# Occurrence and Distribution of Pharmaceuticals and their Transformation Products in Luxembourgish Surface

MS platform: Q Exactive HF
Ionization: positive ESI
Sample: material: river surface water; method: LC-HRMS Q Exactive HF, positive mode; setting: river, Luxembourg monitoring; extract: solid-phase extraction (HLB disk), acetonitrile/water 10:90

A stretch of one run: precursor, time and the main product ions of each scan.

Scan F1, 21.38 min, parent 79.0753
strong (>30%): 61.0108 63.9979
medium (5-30%): 62.0187
weak (<5%): 62.9901

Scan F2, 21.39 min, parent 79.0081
strong (>30%): 61.0109 63.9979
medium (5-30%): 62.0187
weak (<5%): 62.9901

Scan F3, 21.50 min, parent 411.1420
strong (>30%): 198.9651 242.9549 327.0487
medium (5-30%): 283.0590 411.1410
weak (<5%): 62.9819

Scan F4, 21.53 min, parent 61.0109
strong (>30%): 61.0109 61.0651
medium (5-30%): 61.0844
weak (<5%): 61.0399

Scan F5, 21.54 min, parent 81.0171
strong (>30%): 65.9937 81.0172
medium (5-30%): 63.0066 64.0145
weak (<5%): 64.9859

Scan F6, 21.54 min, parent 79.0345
strong (>30%): 61.0108 63.9979
medium (5-30%): 62.0187
weak (<5%): 62.9901

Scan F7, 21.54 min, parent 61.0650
strong (>30%): 61.0109 61.0650
medium (5-30%): 61.0399 61.0844

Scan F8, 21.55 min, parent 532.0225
strong (>30%): 532.0233
weak (<5%): 75.9623 89.0600 134.0212

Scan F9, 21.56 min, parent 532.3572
strong (>30%): 532.3560
weak (<5%): 53.0407 71.0070 75.9149 77.0998 91.0936 196.9678 197.9135 330.8343 454.4816 484.3776

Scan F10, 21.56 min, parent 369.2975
strong (>30%): 369.2976
weak (<5%): 109.1015 125.1496 130.1444 165.1001 172.1347 174.0311 181.1655 187.1487 225.1057 293.2810 324.3255 327.0781 337.0857

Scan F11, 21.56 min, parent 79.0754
strong (>30%): 61.0109 63.9979
medium (5-30%): 62.0187
weak (<5%): 62.9901

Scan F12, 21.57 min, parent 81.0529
strong (>30%): 63.0067 65.9937 81.0529
medium (5-30%): 64.0145
weak (<5%): 64.9859
